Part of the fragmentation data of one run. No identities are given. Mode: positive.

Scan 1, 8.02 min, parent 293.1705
strong (>30%): 293.172
medium (5-30%): 220.025 287.046 211.022 205.030 291.117 162.988 159.044 190.017 231.170 227.061 181.049 206.016

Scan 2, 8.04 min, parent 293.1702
strong (>30%): 293.172
medium (5-30%): 181.048
weak (<5%): 171.001 271.152 229.053 208.020 187.005 208.789 160.991 276.052 249.185 220.024

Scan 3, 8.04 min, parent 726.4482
strong (>30%): 726.455 190.107
medium (5-30%): 172.097 460.401 148.096 547.174 142.085 724.460 208.117 191.110 322.151 95.982 695.969 269.064

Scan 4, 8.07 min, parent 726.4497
strong (>30%): 190.107 726.457 172.096
medium (5-30%): 148.096 208.117 322.150 98.060 158.079 191.112 151.074 147.114 102.058 192.113 173.100

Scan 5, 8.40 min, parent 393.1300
strong (>30%): 393.133
medium (5-30%): 212.993 340.999 201.051 305.063 299.020 261.030 275.045 318.024 391.270 377.104 245.036 324.063 289.061

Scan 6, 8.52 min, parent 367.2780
strong (>30%): 367.281
medium (5-30%): 149.098 365.263 121.100 137.106 266.026 173.138
weak (<5%): 176.108 365.179 194.120

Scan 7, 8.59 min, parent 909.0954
strong (>30%): 433.021 435.016
medium (5-30%): 437.013 465.045 467.045 436.024 451.035 466.046 434.023 388.245 413.044 469.046 469.328 586.328

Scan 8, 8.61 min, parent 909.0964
strong (>30%): 433.022 435.020 465.049 434.022
medium (5-30%): 436.020 467.046 437.017 451.036 414.032 411.052 413.036 453.033 434.117 468.051

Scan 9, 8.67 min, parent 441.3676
strong (>30%): 411.041 413.035
medium (5-30%): 237.031 264.054 299.023 412.044 339.994 290.994 379.015 414.032 301.021 262.998 381.001 236.065

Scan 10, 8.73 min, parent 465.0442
strong (>30%): 291.045 433.022 305.058 277.059 279.063 265.056 434.016 435.015 407.111 213.033 345.047 327.016 202.064
medium (5-30%): 299.025

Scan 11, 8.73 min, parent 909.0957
strong (>30%): 433.021 435.019 434.024
medium (5-30%): 465.048 467.045 436.021 437.014 451.031 469.041 466.049 413.032 468.047
weak (<5%): 453.029 415.036

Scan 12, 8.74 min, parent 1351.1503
strong (>30%): 433.020 435.018 465.048 467.043
medium (5-30%): 434.021 436.022 411.040 468.051 466.051 911.103 451.036 907.104 413.025 875.079

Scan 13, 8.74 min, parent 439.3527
strong (>30%): 411.039
medium (5-30%): 439.357 237.029 327.015 215.180 295.028 324.975 203.179 351.018 379.017 291.040 264.054 299.020 437.336

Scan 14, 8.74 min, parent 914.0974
strong (>30%): 435.018 437.017 467.051 436.024 433.021
medium (5-30%): 468.042 434.026 345.831 465.048 453.026 438.020 911.354 279.056 472.264

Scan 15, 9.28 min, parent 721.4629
strong (>30%): 279.086 147.043
medium (5-30%): 425.381 280.092 179.178 460.396 297.099 137.130 407.366 148.046 215.176 165.055 199.076 298.110

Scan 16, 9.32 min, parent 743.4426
strong (>30%): 743.450
medium (5-30%): 739.627 740.945 236.148 391.240 740.647 500.401 475.396 474.374 638.787 709.471 353.264 237.151 349.187

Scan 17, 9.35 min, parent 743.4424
strong (>30%): 743.450
medium (5-30%): 739.625 740.625 236.147 657.560 542.599 741.461 185.095 551.342 417.159 135.043 474.386 740.948 350.779

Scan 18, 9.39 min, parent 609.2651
strong (>30%): 609.270
medium (5-30%): 550.255 559.235 560.225 591.253 485.250 521.218 549.243 533.257 531.236 563.270 503.240 477.227 551.261

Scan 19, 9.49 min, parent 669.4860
strong (>30%): 669.490
medium (5-30%): 667.473 507.438 345.238
weak (<5%): 623.449 343.228 508.446 346.241 343.730 624.449 665.978 474.380 237.114 280.221

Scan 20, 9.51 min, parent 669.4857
strong (>30%): 669.491
medium (5-30%): 667.476 507.438 508.442
weak (<5%): 623.454 624.452 413.169 345.238 346.240 667.259 505.418 667.401 497.314 666.543

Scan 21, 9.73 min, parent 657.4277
strong (>30%): 323.186 267.123 545.311 489.244 527.297 490.253 324.189
medium (5-30%): 415.175 149.060 471.241 433.189 546.313 219.177 655.398

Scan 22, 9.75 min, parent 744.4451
strong (>30%): 744.452 742.440
medium (5-30%): 741.433 279.086 421.254 741.635 657.526 147.039 218.993 476.388 501.388

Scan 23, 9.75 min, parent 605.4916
strong (>30%): 531.238 559.238 473.455 577.236 591.263 515.245 550.258 485.234 476.216 147.041 549.246 560.252 504.225 401.416

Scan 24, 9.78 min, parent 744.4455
strong (>30%): 744.456
medium (5-30%): 421.254 741.416 740.618 742.433 476.388 438.321 741.620 429.283 502.399 551.359

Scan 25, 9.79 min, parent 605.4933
strong (>30%): 531.236 559.228 591.257 550.259 485.231 476.216 521.252 603.392 473.453 477.226 515.242 532.234 419.432
medium (5-30%): 577.243

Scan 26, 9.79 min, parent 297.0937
strong (>30%): 147.044
medium (5-30%): 279.087 148.048 119.047 219.066 130.961 248.032 251.192 279.230 120.049

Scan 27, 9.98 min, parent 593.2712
strong (>30%): 593.276
medium (5-30%): 533.253 534.260 460.226 590.363 505.222 565.269 461.232 591.255 591.363
weak (<5%): 518.162 535.260 506.225 477.223

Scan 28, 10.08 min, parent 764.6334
strong (>30%): 764.640 500.395
medium (5-30%): 184.074 501.398 482.381 236.148 762.615 760.605 483.386 144.102 750.531 673.537 502.400 762.347

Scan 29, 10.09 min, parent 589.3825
strong (>30%): 533.250 587.410 447.220 351.123 530.356 489.088 564.226 397.227 534.251 279.076 477.254 505.226 473.239 579.380

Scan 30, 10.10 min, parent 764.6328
strong (>30%): 764.640 500.395 184.073
medium (5-30%): 501.395 482.395 502.414 236.147 674.545 483.387 498.394 425.373 144.101 391.289 247.243

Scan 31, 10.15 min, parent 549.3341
strong (>30%): 549.339
medium (5-30%): 378.193 491.313 547.407 189.050 489.317 325.089 164.102 176.121 518.926 267.204 307.083 105.069 276.161

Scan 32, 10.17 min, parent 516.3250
strong (>30%): 516.330
medium (5-30%): 248.125 202.123 175.112 344.184 230.121 220.132 174.130 405.242 261.106 456.312 513.381 265.179 514.387

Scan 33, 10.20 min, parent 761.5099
strong (>30%): 761.516 500.396
medium (5-30%): 236.150 501.402 482.385 502.400 673.530 395.307 758.464 759.515 189.163 351.170 674.534 463.289

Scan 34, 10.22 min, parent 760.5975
strong (>30%): 500.394 760.606 673.536 482.380
medium (5-30%): 674.531 501.402 236.149 297.314 391.281 758.489 529.811 496.370 417.296 144.100

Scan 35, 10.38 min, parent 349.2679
strong (>30%): 349.272
medium (5-30%): 293.982 119.108 344.918

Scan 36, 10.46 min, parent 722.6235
strong (>30%): 722.626 460.399 461.404 184.074
medium (5-30%): 462.402 480.362 133.100 680.504 111.118 718.478 91.055 256.189 197.092 121.099

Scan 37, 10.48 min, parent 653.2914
strong (>30%): 565.243 653.296 566.248
medium (5-30%): 503.244 521.253 504.249 547.233 567.251 607.257 505.244
weak (<5%): 580.271 548.242 593.297 492.229

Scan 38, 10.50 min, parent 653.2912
strong (>30%): 565.243 653.294 566.248
medium (5-30%): 567.250 503.241 521.253 547.232 504.247
weak (<5%): 522.259 607.256 537.246 211.091 479.243 651.399

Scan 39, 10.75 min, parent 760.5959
strong (>30%): 500.393 236.149
medium (5-30%): 502.406 147.044 279.088 501.402 482.388 674.540 673.531 94.022 686.579 467.390 757.512 647.446

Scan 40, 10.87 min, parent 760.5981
strong (>30%): 500.394 236.146
medium (5-30%): 482.382 501.399 279.081 760.596 502.409 147.045 758.540 184.074 142.118 351.215 125.152 498.378

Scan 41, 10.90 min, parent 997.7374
strong (>30%): 439.358 191.181
medium (5-30%): 203.179 249.183 440.360 453.373 204.185 235.171 192.180 394.347 393.347 454.382 189.163 181.158

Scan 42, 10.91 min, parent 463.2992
strong (>30%): 463.302
medium (5-30%): 461.344 213.110
weak (<5%): 427.339

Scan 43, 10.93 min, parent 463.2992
strong (>30%): 463.303
medium (5-30%): 461.338 399.365 352.188 427.358 400.359 409.342 343.070 95.103 351.177
weak (<5%): 445.347

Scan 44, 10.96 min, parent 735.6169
strong (>30%): 474.378 500.392
medium (5-30%): 735.617 482.386 236.149 475.382 456.367 502.409 472.375 539.464 501.390 463.298 184.073 405.350

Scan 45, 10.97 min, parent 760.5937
strong (>30%): 500.396
medium (5-30%): 236.150 501.393 502.405 482.387 673.529 482.449 484.393 503.438 703.435 217.145 369.295 184.070 144.104

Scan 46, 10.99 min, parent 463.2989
strong (>30%): 463.305
medium (5-30%): 461.363
weak (<5%): 126.075 173.099 173.130 141.053 351.175

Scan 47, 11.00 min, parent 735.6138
strong (>30%): 474.379 236.150
medium (5-30%): 500.394 475.381 482.381 735.625 456.369 502.407 501.393
weak (<5%): 184.072 457.373 439.390 480.367 484.394

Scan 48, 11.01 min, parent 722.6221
strong (>30%): 722.626 460.399
medium (5-30%): 148.110 525.471 461.406 719.542 550.453 177.161 379.234 322.138 238.223 169.051 570.490 155.029

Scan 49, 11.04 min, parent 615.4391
strong (>30%): 615.443
medium (5-30%): 248.067 264.157 311.289 159.116 427.353
weak (<5%): 613.349

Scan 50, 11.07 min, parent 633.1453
strong (>30%): 559.272 619.289
medium (5-30%): 587.265 549.284 633.154 560.277 503.241 459.216 631.439 486.209 631.391 421.238 451.457 499.217

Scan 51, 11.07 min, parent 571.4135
strong (>30%): 571.416
medium (5-30%): 537.385 569.406 163.075 554.393 207.058 569.365 542.229 568.419 309.138 569.301 153.057 253.072 565.383

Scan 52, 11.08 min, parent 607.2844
strong (>30%): 607.292
medium (5-30%): 177.054 547.274 461.232 460.220 178.056 145.025 605.411 604.409 492.250 462.232 534.149 221.226 450.129

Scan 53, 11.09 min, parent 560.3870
strong (>30%): 560.393 197.078 179.070 558.386 391.207 169.049
medium (5-30%): 133.063 557.401 208.133 446.248 320.151 447.261 448.266 392.211

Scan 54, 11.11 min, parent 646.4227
strong (>30%): 646.429 644.412
medium (5-30%): 362.156 586.404 280.154 234.149 223.099 474.283 207.136 281.160 584.396 241.107 534.300 472.263

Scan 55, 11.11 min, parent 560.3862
strong (>30%): 560.390 558.371 179.067 197.080
medium (5-30%): 448.264 447.268 391.205 388.251 503.327 161.142 236.134 181.117 369.229 268.139

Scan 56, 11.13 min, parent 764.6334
strong (>30%): 764.640 500.394
medium (5-30%): 501.396 236.149 502.410 184.073 482.383 237.153 254.210 503.413 761.505 498.381 614.504 162.110

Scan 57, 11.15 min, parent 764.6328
strong (>30%): 764.641 500.395 236.150
medium (5-30%): 501.397 502.411 482.385 498.374 503.415 144.100 184.074 615.508 760.580 762.609 762.536

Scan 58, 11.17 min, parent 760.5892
strong (>30%): 500.395 236.148 502.410 673.538 760.595
medium (5-30%): 501.397 482.385 498.385 483.379 484.400 535.320 480.358 477.318 757.519

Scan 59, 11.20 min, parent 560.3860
strong (>30%): 558.375 560.392
medium (5-30%): 236.133 446.246 179.073 197.085 331.187 448.272 334.126 389.252 372.174 190.122 336.138 557.440

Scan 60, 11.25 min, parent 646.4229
strong (>30%): 646.427 262.139
medium (5-30%): 644.412 474.281 216.138 280.152 190.160 284.146 586.411 207.138 643.610 587.410 475.288 415.262

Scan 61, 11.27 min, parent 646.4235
strong (>30%): 646.429
medium (5-30%): 586.405 474.279 644.415 235.155 244.130 216.140 414.261 280.156 234.152 262.145 218.151 188.146 588.415

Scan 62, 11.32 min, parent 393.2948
strong (>30%): 393.298
medium (5-30%): 149.021 391.281 167.032 153.055 150.029
weak (<5%): 171.067 135.045 391.193 363.013 210.090 391.162 119.084

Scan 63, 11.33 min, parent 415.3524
strong (>30%): 415.358
medium (5-30%): 413.269 157.100 137.131 297.234 211.150 159.122 145.105 173.098 301.139 191.186 397.354 164.156 201.123

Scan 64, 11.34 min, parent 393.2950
strong (>30%): 393.298
medium (5-30%): 149.023
weak (<5%): 391.281 167.034 150.027 281.172 151.032

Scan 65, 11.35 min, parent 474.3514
strong (>30%): 474.353
medium (5-30%): 472.339 417.248 305.129 417.295 314.294 171.064 248.123 447.912
weak (<5%): 138.062 159.119 221.087 254.131 283.187

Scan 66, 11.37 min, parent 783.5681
strong (>30%): 393.297 413.267
medium (5-30%): 394.301 414.271 395.303
weak (<5%): 301.142 281.173 184.068 415.270 391.285 393.134 396.311 189.015 282.174

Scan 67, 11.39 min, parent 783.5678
strong (>30%): 393.299 413.267
medium (5-30%): 394.302 414.269 301.140
weak (<5%): 395.304 391.282 281.174 302.143 393.130 415.274 394.137 392.285 189.015

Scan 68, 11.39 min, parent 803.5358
strong (>30%): 413.267
medium (5-30%): 414.270 301.141 415.273
weak (<5%): 302.141 171.004 393.296 184.071 431.354 189.017 801.611 109.098

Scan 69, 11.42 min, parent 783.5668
strong (>30%): 393.297 413.267 391.282
medium (5-30%): 414.269 394.300 392.284 301.143 415.272
weak (<5%): 393.135 302.145 395.307 354.964 189.015 416.279

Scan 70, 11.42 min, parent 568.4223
strong (>30%): 568.428
medium (5-30%): 476.361 338.259 145.100 119.084 159.118 169.102 143.084 209.130 477.364 191.142 175.148 107.084 340.265

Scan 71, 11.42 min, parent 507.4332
strong (>30%): 507.437
medium (5-30%): 505.416 505.370
weak (<5%): 474.370 504.403

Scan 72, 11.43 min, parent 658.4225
strong (>30%): 658.429
medium (5-30%): 292.151 274.143 486.282 426.262 229.121 246.147 228.139 314.137 200.144 598.411 487.286 655.467 546.292

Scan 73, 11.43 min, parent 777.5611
strong (>30%): 413.266 391.282
medium (5-30%): 414.269 777.570 392.284 301.139 279.159
weak (<5%): 302.142 184.077 774.567 408.263 189.017 774.516 413.340

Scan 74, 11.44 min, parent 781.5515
strong (>30%): 413.266 391.281 414.268
medium (5-30%): 392.285 393.297 301.140 394.297 415.271
weak (<5%): 189.016 779.558 777.573 302.139 184.073 279.155

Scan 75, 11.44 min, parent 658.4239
strong (>30%): 658.430
medium (5-30%): 292.153 246.148 486.284 426.260 274.142 598.409 538.388 310.167 487.278 293.156 599.419 228.137 275.139

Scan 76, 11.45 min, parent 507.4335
strong (>30%): 507.438
medium (5-30%): 505.387 505.425 93.082 413.261
weak (<5%): 352.095

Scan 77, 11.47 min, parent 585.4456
strong (>30%): 585.451
medium (5-30%): 335.255 567.453 307.232 421.435 565.391 201.161 137.128 439.447 135.119 233.186 149.134 107.085 163.149

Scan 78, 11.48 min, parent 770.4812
strong (>30%): 770.489 766.640 184.073 491.262 768.595
medium (5-30%): 519.298 767.641 335.257 243.093 236.151 492.264 388.243 520.301 768.533

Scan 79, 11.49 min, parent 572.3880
strong (>30%): 572.393
medium (5-30%): 400.246 248.129 202.121 266.139 288.121 512.367
weak (<5%): 460.268 175.113 220.131 348.139 317.171 230.116 513.375

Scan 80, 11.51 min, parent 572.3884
strong (>30%): 572.394
medium (5-30%): 248.130 202.122 400.246 460.268 266.138 288.120 512.373 348.142 220.135
weak (<5%): 461.272 175.112 230.118 317.173

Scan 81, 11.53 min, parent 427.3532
strong (>30%): 427.358
medium (5-30%): 425.338 109.103 159.124 163.146 171.116 213.161 157.101 183.116 131.086 200.152 135.111 385.171 175.113

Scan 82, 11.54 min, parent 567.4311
strong (>30%): 266.136 248.127 202.123 378.264
medium (5-30%): 175.109 379.258 476.366 230.119 400.240 109.100 177.124 221.128 565.352 302.042

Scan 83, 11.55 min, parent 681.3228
strong (>30%): 681.329 594.318
medium (5-30%): 595.325 565.281 493.261 579.295 521.291 566.288 593.316 448.258 522.290 340.344 596.325 339.345

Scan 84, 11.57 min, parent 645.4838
strong (>30%): 645.489
medium (5-30%): 643.440 312.320 643.619 643.285 642.596 477.306 642.464 643.512 530.461 606.920 229.176 217.139 338.345

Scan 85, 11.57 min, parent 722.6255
strong (>30%): 722.630 460.400 461.402
medium (5-30%): 338.340 236.149 719.506 474.379 379.218 645.602 514.352 299.219 311.301 461.466 184.077

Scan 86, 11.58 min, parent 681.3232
strong (>30%): 681.329 594.319
medium (5-30%): 493.260 595.321 565.279 579.296 521.288 593.312 575.267 522.300 596.323 502.237 494.262 678.510

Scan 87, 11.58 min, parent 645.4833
strong (>30%): 645.486
medium (5-30%): 642.608 643.439 643.616 472.364 643.290 234.917 213.148 626.568 144.102 626.609 405.332 643.347 281.138

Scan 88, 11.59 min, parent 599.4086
strong (>30%): 599.410 410.347
medium (5-30%): 596.502 554.430 597.286 194.105 211.079 305.252 243.173 397.348 596.422 579.473 597.448 580.505

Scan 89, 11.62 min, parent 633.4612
strong (>30%): 633.469 561.283
medium (5-30%): 563.307 562.297 631.449 577.454 533.247 616.589 423.291 182.120 186.090 292.170 281.260 460.206

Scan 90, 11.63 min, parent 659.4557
strong (>30%): 659.461
medium (5-30%): 223.142 599.455 381.276 274.145 600.445 552.484 657.629 435.222 487.303 657.485 306.202 382.292 281.170

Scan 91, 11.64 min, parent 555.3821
strong (>30%): 555.383
medium (5-30%): 285.885 224.063 253.145 298.249 177.057 237.119 553.311 553.269 536.445

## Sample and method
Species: Cyanobacteria
Instrument: maXis
Preparation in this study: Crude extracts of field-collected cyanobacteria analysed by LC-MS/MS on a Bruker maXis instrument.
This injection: method: maXis LC-MS/MS; material: field-collected marine cyanobacteria crude extract
Dataset: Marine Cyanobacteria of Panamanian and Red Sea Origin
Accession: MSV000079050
